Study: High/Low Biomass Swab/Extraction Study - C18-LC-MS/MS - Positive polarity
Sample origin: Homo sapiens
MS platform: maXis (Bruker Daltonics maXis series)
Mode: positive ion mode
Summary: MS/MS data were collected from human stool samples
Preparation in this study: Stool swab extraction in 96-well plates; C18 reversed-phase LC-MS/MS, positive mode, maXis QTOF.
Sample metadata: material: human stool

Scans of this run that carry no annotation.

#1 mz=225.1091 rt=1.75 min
```
82.022, 0.319
97.971, 0.374
109.064, 0.271
111.046, 0.271
116.975, 0.367
127.075, 0.313
130.069, 0.331
133.102, 0.410
149.096, 0.259
157.994, 0.361
159.971, 0.307
165.923, 0.139
166.038, 0.307
167.047, 0.355
167.911, 0.163
180.137, 0.090
183.104, 0.289
190.837, 0.253
193.101, 0.259
194.108, 0.361
197.044, 0.271
203.025, 0.259
206.928, 0.253
207.099, 0.247
214.072, 0.307
215.877, 0.307
217.747, 0.452
225.111, 1.000
```

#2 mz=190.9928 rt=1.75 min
```
84.956, 0.406
98.955, 0.333
99.068, 0.267
100.041, 0.315
117.964, 0.267
125.057, 0.345
125.987, 0.297
128.024, 0.370
128.985, 0.303
130.085, 0.618
135.115, 0.327
139.982, 0.267
145.017, 0.327
148.982, 0.400
149.970, 0.394
157.074, 0.321
159.068, 0.267
166.980, 0.582
167.976, 1.000
168.977, 0.291
171.069, 0.352
172.020, 0.279
172.100, 0.400
179.998, 0.303
180.075, 0.394
180.976, 0.267
188.125, 0.376
189.075, 0.436
```

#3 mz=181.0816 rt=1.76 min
```
97.972, 1.000
101.922, 0.670
113.964, 0.565
117.949, 0.470
118.013, 0.635
118.048, 0.652
121.973, 0.365
122.030, 0.548
124.050, 0.974
125.064, 0.409
126.049, 0.652
127.051, 0.548
128.048, 0.443
135.096, 0.583
137.070, 0.452
138.091, 0.418
139.966, 0.496
140.952, 0.418
141.957, 0.826
157.051, 0.530
157.976, 0.670
159.967, 0.991
160.075, 0.383
163.113, 0.400
169.060, 0.513
171.042, 0.513
171.082, 0.652
173.048, 0.635
```

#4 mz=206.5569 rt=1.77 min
```
84.044, 0.681
84.958, 0.436
95.082, 0.436
105.031, 0.500
115.088, 0.702
118.070, 0.489
120.078, 0.542
126.042, 0.415
146.065, 0.447
148.066, 0.521
155.093, 0.542
165.064, 0.596
166.090, 0.489
167.088, 0.968
175.034, 0.883
179.005, 0.500
184.027, 0.766
185.995, 0.649
186.074, 0.468
188.066, 1.000
192.069, 0.681
195.054, 0.521
196.108, 0.638
196.949, 0.436
197.011, 0.500
203.062, 0.500
204.055, 0.511
204.962, 0.713
```

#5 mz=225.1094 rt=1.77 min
```
93.069, 0.410
99.080, 0.346
105.034, 0.353
105.913, 0.397
117.975, 0.314
121.103, 0.353
135.920, 0.365
137.091, 0.321
139.049, 0.378
140.120, 0.436
143.958, 0.365
147.050, 0.353
159.968, 0.442
162.008, 0.417
165.982, 0.314
167.067, 0.359
180.946, 0.423
187.101, 0.340
188.116, 0.308
190.090, 0.385
193.118, 0.404
195.065, 0.391
196.066, 0.359
199.028, 0.340
200.971, 0.321
203.068, 0.397
208.148, 0.333
225.109, 1.000
```

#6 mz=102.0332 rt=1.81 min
```
79.017, 1.000
84.963, 0.242
88.023, 0.896
94.061, 0.177
97.029, 0.512
99.029, 0.069
100.032, 0.197
```

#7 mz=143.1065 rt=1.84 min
```
84.960, 0.982
85.064, 0.277
92.002, 0.343
94.040, 0.181
96.970, 0.380
97.097, 0.295
97.977, 0.181
98.069, 0.319
99.929, 0.114
107.088, 0.283
108.954, 0.385
109.063, 0.289
114.100, 0.307
124.085, 0.277
125.096, 1.000
125.989, 0.229
126.011, 0.126
132.981, 0.235
133.098, 0.337
139.049, 0.355
139.983, 0.392
141.032, 0.325
143.104, 0.693
```

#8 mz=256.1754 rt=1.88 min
```
83.090, 0.097
89.058, 0.174
93.075, 0.114
105.034, 0.166
106.052, 0.126
109.065, 0.126
117.093, 0.092
133.083, 0.262
134.107, 0.092
155.037, 0.100
160.067, 0.111
163.076, 0.159
177.114, 0.167
179.010, 0.092
185.037, 0.116
194.122, 0.092
197.077, 0.159
201.089, 0.116
203.056, 0.106
206.136, 0.098
207.050, 0.108
233.009, 0.090
233.110, 0.098
238.986, 0.119
239.149, 1.000
239.202, 0.134
240.149, 0.172
243.095, 0.109
```

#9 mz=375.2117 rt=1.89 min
```
104.014, 0.658
115.086, 0.625
116.068, 0.742
121.039, 0.458
137.058, 0.467
149.060, 0.967
150.062, 0.525
170.062, 0.550
175.076, 0.525
176.127, 0.475
191.046, 0.575
216.099, 0.492
224.166, 0.708
235.062, 0.608
270.171, 0.783
272.047, 0.467
273.018, 0.475
275.174, 0.700
283.096, 0.483
287.193, 0.567
288.188, 0.500
293.192, 0.667
299.216, 0.458
311.191, 0.692
321.032, 0.592
339.190, 0.525
357.213, 0.500
375.217, 1.000
```

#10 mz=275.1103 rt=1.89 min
```
87.047, 0.457
95.047, 0.260
101.061, 0.428
121.063, 0.347
122.047, 0.353
130.087, 0.249
131.089, 0.451
132.084, 0.318
136.062, 0.330
163.110, 0.289
179.042, 0.254
183.916, 0.382
199.137, 0.260
202.015, 0.277
205.001, 0.283
207.056, 0.312
216.119, 0.277
217.891, 0.254
235.087, 0.208
236.155, 0.347
247.952, 0.225
249.045, 0.301
249.071, 0.347
252.939, 0.220
253.005, 0.387
258.129, 0.220
272.982, 0.254
275.112, 1.000
```

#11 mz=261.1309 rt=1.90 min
```
86.094, 0.017
97.068, 0.018
98.979, 0.018
136.967, 0.018
144.004, 0.018
145.077, 0.018
148.052, 0.017
150.052, 0.036
153.144, 0.022
155.113, 0.018
156.113, 0.017
157.071, 0.017
160.115, 0.020
170.058, 0.017
182.987, 0.018
185.053, 0.017
188.069, 0.104
200.067, 0.017
201.137, 0.018
215.077, 0.018
218.041, 0.020
219.055, 0.017
221.047, 0.028
226.168, 0.017
231.053, 0.017
233.060, 0.018
239.030, 0.016
261.131, 1.000
```

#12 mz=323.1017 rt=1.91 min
```
97.025, 0.380
100.991, 0.533
105.037, 0.453
133.084, 0.373
133.100, 0.347
166.082, 0.633
184.070, 0.380
193.068, 0.380
202.083, 0.347
207.055, 0.433
207.093, 0.473
208.153, 0.473
221.046, 0.433
229.138, 0.360
230.063, 0.880
233.070, 0.547
239.962, 0.427
243.086, 0.420
251.086, 0.653
257.241, 0.353
261.140, 0.400
277.096, 1.000
278.102, 0.380
279.020, 0.347
287.094, 0.380
299.980, 0.353
307.098, 0.360
323.100, 0.487
```

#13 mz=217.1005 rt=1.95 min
```
105.033, 0.242
113.958, 0.092
123.078, 0.096
125.062, 0.087
139.077, 0.118
141.060, 0.159
141.091, 0.098
144.081, 1.000
145.082, 0.174
146.089, 0.085
154.041, 0.126
157.087, 0.207
163.011, 0.092
166.993, 0.100
171.097, 0.122
175.079, 0.122
179.002, 0.120
181.126, 0.115
188.092, 0.111
195.048, 0.152
196.080, 0.096
197.008, 0.150
200.126, 0.092
206.105, 0.098
207.063, 0.177
209.079, 0.100
215.023, 0.146
217.100, 0.833
```

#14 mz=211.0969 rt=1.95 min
```
86.094, 0.238
95.084, 0.104
105.032, 0.432
106.036, 0.320
107.068, 0.119
116.073, 0.145
125.062, 0.127
126.006, 0.156
133.105, 0.104
136.050, 0.119
144.002, 0.108
145.036, 0.130
149.028, 0.145
149.060, 1.000
153.050, 0.160
154.107, 0.110
164.084, 0.119
165.985, 0.132
168.066, 0.114
169.060, 0.140
169.976, 0.132
177.126, 0.121
178.056, 0.134
181.028, 0.136
182.039, 0.108
195.101, 0.188
197.111, 0.149
211.094, 0.127
```

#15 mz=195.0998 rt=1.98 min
```
89.062, 0.827
105.080, 0.654
109.029, 0.933
109.965, 0.666
123.042, 0.560
126.042, 0.560
127.042, 0.800
128.106, 0.853
129.107, 0.747
132.047, 0.760
135.089, 0.707
141.044, 0.640
147.112, 0.707
151.099, 0.774
153.048, 0.760
153.979, 0.720
154.992, 0.707
155.106, 0.707
165.071, 0.720
166.082, 1.000
167.108, 0.840
170.972, 0.560
172.975, 0.573
174.054, 0.774
175.079, 0.587
181.080, 0.760
185.091, 0.733
186.063, 0.853
```

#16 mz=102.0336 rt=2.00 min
```
75.004, 0.064
79.018, 0.272
80.034, 0.157
84.958, 0.252
87.921, 0.093
88.023, 1.000
91.026, 0.159
92.047, 0.131
97.029, 0.272
97.080, 0.062
97.936, 0.121
```

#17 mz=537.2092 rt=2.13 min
```
125.991, 0.124
128.037, 0.141
150.064, 0.118
167.070, 0.110
215.045, 0.107
223.092, 0.118
225.108, 0.255
228.083, 0.109
251.077, 0.116
257.069, 0.116
261.025, 0.103
284.178, 0.109
291.033, 0.101
293.834, 0.114
312.122, 0.114
331.859, 0.110
337.106, 1.000
337.163, 0.354
338.108, 0.566
339.117, 0.183
339.146, 0.105
340.895, 0.107
361.047, 0.107
365.136, 0.130
408.097, 0.105
490.733, 0.122
492.713, 0.105
519.154, 0.105
```

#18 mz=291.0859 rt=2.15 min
```
105.035, 0.390
124.048, 0.370
127.040, 0.452
131.069, 0.438
139.040, 1.000
140.044, 0.390
150.950, 0.500
161.015, 0.390
162.071, 0.514
188.130, 0.452
202.063, 0.390
207.061, 0.609
208.066, 0.452
219.179, 0.445
221.005, 0.425
227.033, 0.431
231.129, 0.411
244.038, 0.390
245.999, 0.411
246.995, 0.466
252.057, 0.397
253.021, 0.411
255.933, 0.411
264.098, 0.411
272.198, 0.479
280.204, 0.418
282.101, 0.438
291.082, 0.665
```

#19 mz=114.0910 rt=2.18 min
```
97.062, 0.117
114.091, 1.000
```

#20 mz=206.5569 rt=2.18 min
```
90.018, 0.338
98.067, 0.419
118.089, 0.426
120.052, 0.338
124.072, 0.351
125.987, 0.331
136.101, 0.304
145.015, 0.344
149.125, 0.385
151.977, 0.365
162.013, 1.000
165.094, 0.351
169.049, 0.453
171.100, 0.365
175.079, 0.453
176.067, 0.351
176.117, 0.406
178.083, 0.392
182.031, 0.304
183.989, 0.446
185.993, 0.399
186.069, 0.304
186.954, 0.459
187.063, 0.304
195.047, 0.534
195.157, 0.385
200.920, 0.541
204.092, 0.399
```

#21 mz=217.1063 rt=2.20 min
```
95.051, 0.291
105.039, 0.201
123.086, 0.197
125.100, 0.217
127.078, 0.228
129.103, 0.228
131.144, 0.224
143.070, 0.437
147.069, 0.232
150.013, 0.291
153.094, 0.327
155.106, 0.217
160.992, 0.193
173.004, 0.232
176.009, 0.276
180.099, 0.236
181.075, 0.232
183.098, 0.260
191.011, 0.228
194.091, 0.256
194.946, 0.335
195.051, 0.374
195.115, 0.272
196.071, 0.260
201.111, 0.217
209.067, 0.209
214.023, 0.193
217.105, 1.000
```

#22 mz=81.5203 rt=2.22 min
```
79.019, 1.000
79.034, 0.667
```

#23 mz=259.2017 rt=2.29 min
```
100.074, 0.124
109.065, 0.102
111.079, 0.190
116.069, 0.104
121.068, 0.124
132.104, 0.115
142.035, 0.130
145.065, 0.139
146.047, 0.105
153.011, 0.104
156.056, 0.124
156.138, 1.000
161.063, 0.104
161.088, 0.102
165.094, 0.132
166.931, 0.107
167.062, 0.119
171.061, 0.109
175.935, 0.113
178.925, 0.115
183.119, 0.105
186.115, 0.111
197.008, 0.104
205.039, 0.104
207.096, 0.132
217.076, 0.104
241.121, 0.109
259.204, 0.179
```

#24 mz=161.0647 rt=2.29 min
```
97.070, 0.067
97.995, 0.065
98.967, 0.072
107.963, 0.071
113.967, 0.084
114.125, 0.079
114.964, 0.052
115.074, 0.055
115.979, 0.076
116.970, 0.079
117.041, 0.071
125.057, 0.056
125.991, 0.056
133.086, 0.065
133.130, 0.056
137.140, 0.074
138.983, 0.070
139.053, 0.066
143.071, 0.070
143.110, 0.055
143.965, 0.061
143.994, 0.067
145.019, 0.065
145.089, 0.065
150.008, 0.110
152.065, 0.072
157.021, 0.042
161.065, 1.000
```

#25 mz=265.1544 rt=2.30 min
```
85.033, 0.516
93.069, 0.505
104.102, 0.600
121.098, 0.621
133.102, 0.516
153.092, 0.505
158.012, 0.526
159.078, 0.526
161.064, 0.695
166.082, 0.663
167.037, 0.526
167.124, 1.000
169.042, 0.579
171.033, 0.526
176.040, 0.558
176.085, 0.631
185.078, 0.516
194.061, 0.484
197.008, 0.631
205.096, 0.516
206.019, 0.526
207.094, 0.610
217.070, 0.516
225.042, 0.600
231.111, 0.547
231.131, 0.726
236.082, 0.537
241.013, 0.526
```

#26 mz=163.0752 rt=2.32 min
```
84.962, 0.370
88.076, 0.265
94.040, 0.260
97.991, 0.270
105.034, 0.520
112.954, 0.215
116.975, 0.265
116.990, 0.285
117.059, 0.260
118.942, 0.215
119.020, 0.245
121.024, 0.210
127.039, 0.310
127.075, 0.275
136.078, 0.220
137.089, 0.265
138.981, 0.265
139.980, 0.780
140.985, 0.255
141.983, 0.255
143.053, 0.390
143.999, 0.325
144.039, 0.250
147.049, 0.285
147.078, 0.215
152.075, 0.320
161.070, 0.225
163.077, 1.000
```

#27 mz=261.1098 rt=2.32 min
```
86.096, 0.656
101.107, 0.689
103.033, 0.462
116.068, 0.891
125.093, 0.412
146.077, 0.572
151.111, 0.614
156.139, 0.715
157.145, 1.000
158.079, 0.580
166.090, 0.437
171.118, 0.437
177.006, 0.445
181.045, 0.420
183.107, 0.622
188.095, 0.445
194.047, 0.487
201.111, 0.429
201.140, 0.631
207.105, 0.487
221.080, 0.429
225.106, 0.420
225.147, 0.437
230.072, 0.580
237.085, 0.723
243.126, 0.420
245.033, 0.420
259.201, 0.471
```

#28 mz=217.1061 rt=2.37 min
```
81.073, 0.285
105.037, 0.202
126.970, 0.195
130.058, 0.206
135.006, 0.195
167.021, 0.292
169.078, 0.262
171.020, 0.206
171.103, 0.217
174.023, 0.195
179.108, 0.243
181.085, 0.419
181.115, 0.217
183.105, 0.281
189.064, 0.206
190.129, 0.240
190.958, 0.191
192.083, 0.206
194.948, 0.259
195.048, 0.217
197.016, 0.217
197.072, 0.210
197.134, 0.225
199.096, 0.607
199.165, 0.198
207.036, 0.191
215.022, 0.344
217.105, 1.000
```

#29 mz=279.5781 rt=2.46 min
```
79.023, 0.178
97.064, 0.165
99.052, 0.170
140.986, 0.224
155.069, 0.178
159.003, 0.187
165.043, 0.170
169.083, 0.195
182.037, 0.178
183.061, 0.181
185.079, 0.511
187.035, 0.159
193.051, 0.157
222.105, 0.257
223.053, 0.159
236.051, 0.168
239.058, 0.170
247.023, 0.192
251.092, 0.165
254.005, 0.168
257.168, 0.173
258.074, 0.168
259.064, 0.946
261.166, 0.322
262.172, 0.168
268.069, 1.000
270.057, 0.157
277.075, 0.265
```

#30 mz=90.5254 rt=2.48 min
```
79.017, 1.000
88.003, 0.355
88.022, 0.300
88.195, 0.172
88.524, 0.328
```

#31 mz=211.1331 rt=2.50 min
```
84.041, 0.326
86.098, 0.348
95.050, 0.652
97.070, 0.354
99.044, 0.551
105.036, 0.573
110.015, 0.393
110.084, 0.388
111.102, 0.360
133.100, 0.371
135.052, 0.337
135.103, 0.354
137.056, 0.348
141.067, 0.365
149.060, 1.000
150.063, 0.399
151.112, 0.421
153.094, 0.545
153.126, 0.388
167.009, 0.354
169.123, 0.904
170.139, 0.354
172.087, 0.416
179.034, 0.348
188.054, 0.376
193.126, 0.646
201.098, 0.461
211.135, 0.814
```

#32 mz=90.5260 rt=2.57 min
```
79.019, 1.000
87.006, 0.286
88.022, 0.407
```

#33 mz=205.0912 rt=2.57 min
```
95.085, 0.135
101.059, 0.059
105.035, 0.054
106.036, 0.066
118.087, 0.055
125.104, 0.065
130.084, 0.098
139.990, 0.060
145.086, 0.052
147.050, 0.058
149.062, 0.054
151.077, 0.050
153.092, 0.057
161.066, 0.141
164.056, 0.053
164.996, 0.064
166.118, 0.052
172.085, 0.061
172.121, 0.064
173.082, 0.075
179.143, 0.062
181.059, 0.065
183.076, 0.185
184.074, 0.062
187.097, 0.082
195.044, 0.064
199.022, 0.050
205.091, 1.000
```

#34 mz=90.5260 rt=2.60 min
```
79.017, 0.353
87.004, 0.365
88.023, 1.000
88.095, 0.066
```

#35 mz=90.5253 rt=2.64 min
```
79.018, 0.891
86.026, 0.644
87.010, 1.000
88.023, 0.945
```

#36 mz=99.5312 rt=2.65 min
```
79.018, 0.482
82.013, 1.000
88.020, 0.339
89.000, 1.000
```

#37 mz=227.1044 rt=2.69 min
```
95.084, 0.209
105.033, 0.399
107.056, 0.225
128.061, 0.196
149.061, 0.299
149.140, 0.199
151.079, 0.196
151.110, 0.196
154.053, 0.206
163.072, 0.180
164.079, 0.212
169.087, 0.312
183.099, 0.363
185.069, 0.212
188.077, 0.219
195.076, 0.183
197.047, 0.177
205.087, 0.215
206.090, 0.187
207.105, 0.190
209.082, 0.241
209.157, 0.180
211.064, 0.196
211.101, 0.180
211.131, 0.193
215.065, 0.215
225.099, 0.199
227.104, 1.000
```

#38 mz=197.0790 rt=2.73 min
```
86.098, 0.029
93.067, 0.038
94.069, 0.033
95.049, 0.049
95.084, 0.045
105.035, 0.093
109.102, 0.067
123.044, 0.044
137.035, 0.034
137.095, 0.082
137.124, 0.031
138.098, 0.045
139.004, 0.044
151.039, 0.078
153.087, 0.045
154.120, 0.033
154.176, 0.043
157.011, 0.037
160.130, 0.047
164.061, 0.050
169.073, 0.043
175.063, 0.135
178.069, 0.065
179.109, 0.036
180.107, 0.095
181.051, 0.040
181.085, 0.055
197.079, 1.000
```

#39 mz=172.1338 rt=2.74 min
```
85.030, 0.161
87.041, 0.151
88.024, 0.146
95.085, 0.153
97.066, 0.139
109.067, 0.129
109.101, 0.153
111.079, 0.171
113.100, 0.134
119.082, 0.139
123.080, 0.099
130.009, 0.183
131.055, 0.213
135.085, 0.097
137.096, 0.097
137.112, 0.141
144.109, 0.149
150.016, 0.191
151.018, 0.116
152.034, 0.146
153.095, 0.121
154.124, 0.352
155.106, 0.228
155.130, 0.257
156.115, 0.153
168.071, 0.124
169.070, 0.134
172.135, 1.000
```

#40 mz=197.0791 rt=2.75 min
```
85.949, 0.053
91.054, 0.050
95.085, 0.050
97.993, 0.043
105.033, 0.070
110.979, 0.044
113.941, 0.054
115.039, 0.049
121.046, 0.057
128.983, 0.055
137.098, 0.079
145.031, 0.062
151.051, 0.043
151.108, 0.044
155.124, 0.050
156.081, 0.045
162.051, 0.049
163.042, 0.050
166.056, 0.046
172.973, 0.048
174.018, 0.045
174.054, 0.059
177.026, 0.050
179.108, 0.084
187.064, 0.065
190.991, 0.044
194.069, 0.048
197.077, 1.000
```

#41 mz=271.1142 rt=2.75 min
```
95.047, 0.157
107.047, 0.146
124.085, 0.176
134.056, 0.160
137.058, 0.173
139.049, 0.149
148.992, 0.160
149.094, 0.149
153.067, 0.322
163.126, 0.189
167.070, 0.160
171.035, 0.146
175.105, 0.165
194.077, 0.168
207.019, 0.168
213.040, 0.149
219.102, 0.173
226.114, 0.173
229.855, 0.176
236.146, 0.168
237.161, 0.152
247.023, 0.247
250.029, 0.162
251.073, 0.157
252.170, 0.207
253.138, 0.165
269.181, 0.194
271.115, 1.000
```

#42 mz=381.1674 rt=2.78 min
```
75.031, 0.102
95.059, 0.093
108.093, 0.114
120.076, 0.099
121.039, 0.303
123.044, 0.146
136.078, 0.095
139.050, 0.422
151.994, 0.093
153.058, 0.099
168.052, 0.099
207.102, 0.130
223.063, 0.096
261.153, 0.099
264.153, 0.096
281.086, 0.130
291.139, 0.117
318.179, 0.123
319.163, 0.130
327.124, 0.104
335.134, 0.099
343.163, 0.128
362.156, 0.160
363.195, 0.227
364.158, 0.119
366.195, 0.095
379.133, 0.117
381.165, 1.000
```

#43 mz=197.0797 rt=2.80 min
```
83.081, 0.283
100.044, 0.303
115.067, 0.308
119.089, 0.308
120.033, 0.227
123.075, 0.273
123.113, 0.232
137.092, 0.222
139.006, 0.288
151.040, 0.369
157.021, 0.318
166.069, 0.212
167.078, 0.237
168.099, 0.318
172.061, 0.293
175.026, 0.283
179.108, 0.348
181.086, 0.242
182.122, 0.252
184.038, 0.237
185.102, 0.283
186.074, 0.283
189.039, 0.263
189.160, 0.263
193.034, 0.227
195.045, 0.354
195.090, 0.394
197.081, 1.000
```

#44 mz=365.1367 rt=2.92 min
```
119.085, 0.099
129.091, 0.088
145.101, 0.093
147.054, 0.096
150.068, 0.089
155.071, 0.107
166.087, 0.094
209.156, 0.102
223.132, 0.094
226.037, 0.120
226.084, 0.110
250.157, 0.093
262.008, 0.089
267.163, 0.105
272.132, 0.093
296.064, 0.097
297.104, 0.171
300.090, 0.089
306.210, 0.139
307.157, 0.096
307.193, 0.089
322.116, 0.102
346.193, 0.089
348.198, 0.101
349.173, 0.193
363.188, 0.117
363.211, 0.097
365.136, 1.000
```

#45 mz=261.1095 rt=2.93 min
```
86.094, 0.402
95.087, 0.417
99.085, 1.000
105.067, 0.439
106.087, 0.402
123.077, 0.386
127.037, 0.432
133.095, 0.386
143.060, 0.439
144.993, 0.417
153.094, 0.402
155.108, 0.455
162.008, 0.402
182.103, 0.386
185.112, 0.402
188.976, 0.409
199.064, 0.409
199.143, 0.447
202.105, 0.386
203.031, 0.955
205.121, 0.432
207.136, 0.598
209.164, 0.477
217.080, 0.455
221.050, 0.409
225.148, 0.758
243.126, 0.508
250.120, 0.409
```

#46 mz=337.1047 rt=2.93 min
```
79.911, 0.036
93.070, 0.039
103.917, 0.036
112.056, 0.038
120.081, 0.070
132.104, 0.036
133.105, 0.036
143.120, 0.075
146.065, 0.038
156.140, 0.046
159.073, 0.035
185.798, 0.036
195.118, 0.036
201.083, 0.041
205.094, 0.067
227.132, 0.035
238.029, 0.039
257.107, 0.041
265.716, 0.045
294.148, 0.034
295.141, 0.041
301.107, 0.034
303.194, 0.038
318.079, 0.036
319.165, 0.035
335.164, 0.053
335.187, 0.038
337.106, 1.000
```

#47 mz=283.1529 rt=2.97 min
```
99.042, 0.450
101.067, 0.238
111.079, 0.190
123.043, 0.177
124.049, 0.219
127.039, 0.196
137.100, 0.174
139.117, 0.174
141.105, 0.232
171.085, 0.183
181.051, 0.215
181.070, 0.177
181.082, 0.199
183.097, 0.180
205.226, 0.212
225.115, 0.203
229.123, 0.280
247.041, 0.196
247.173, 0.199
254.056, 0.177
261.162, 0.244
263.136, 0.341
264.143, 0.215
265.140, 0.254
267.160, 0.383
270.057, 0.232
281.131, 0.232
283.150, 1.000
```

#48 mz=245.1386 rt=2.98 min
```
81.067, 0.121
87.046, 0.203
99.088, 0.119
101.060, 0.126
121.118, 0.117
125.096, 0.375
130.091, 0.110
133.068, 0.121
143.109, 0.123
148.056, 0.117
171.103, 0.163
172.097, 1.000
174.072, 0.115
181.090, 0.115
186.114, 0.398
187.112, 0.114
189.111, 0.265
190.112, 0.115
193.120, 0.171
203.930, 0.112
209.156, 0.117
211.133, 0.309
221.945, 0.140
225.069, 0.124
227.130, 0.352
229.078, 0.124
235.087, 0.115
245.136, 0.815
```

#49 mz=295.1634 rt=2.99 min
```
89.060, 0.319
102.067, 0.217
133.085, 0.586
137.065, 0.200
139.051, 0.383
143.116, 0.227
153.092, 0.210
168.110, 0.237
177.108, 0.285
177.144, 0.207
184.094, 0.230
187.095, 0.234
194.050, 0.261
195.165, 0.210
197.069, 0.214
221.111, 0.227
221.138, 0.346
245.145, 0.207
248.042, 0.271
249.163, 0.224
265.097, 0.210
265.132, 0.234
268.099, 0.203
272.146, 0.220
273.118, 0.271
277.150, 0.288
287.003, 0.220
295.164, 1.000
```

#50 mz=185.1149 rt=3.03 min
```
82.071, 0.141
94.048, 0.172
99.963, 0.141
112.050, 0.193
113.001, 0.141
116.022, 0.199
125.989, 0.187
127.095, 0.132
141.091, 0.144
143.063, 0.190
145.104, 0.156
149.099, 0.138
150.093, 0.138
151.010, 0.175
152.055, 0.206
152.080, 0.209
153.065, 0.184
160.828, 0.172
162.004, 0.313
162.056, 0.193
163.082, 0.242
163.113, 0.251
167.113, 0.172
169.127, 0.166
172.045, 0.147
182.066, 0.153
182.087, 0.156
185.115, 1.000
```

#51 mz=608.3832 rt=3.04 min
```
133.087, 0.088
221.131, 0.062
227.062, 0.057
264.149, 0.060
265.139, 0.072
266.150, 0.061
267.156, 1.000
268.100, 0.058
268.159, 0.132
293.131, 0.068
306.137, 0.062
309.146, 0.207
310.147, 0.065
337.036, 0.091
337.118, 0.065
365.135, 0.151
365.192, 0.109
366.140, 0.131
367.200, 0.085
368.161, 0.059
386.074, 0.058
465.721, 0.057
473.074, 0.057
554.765, 0.059
591.358, 0.076
600.587, 0.062
606.625, 0.069
608.385, 0.236
```
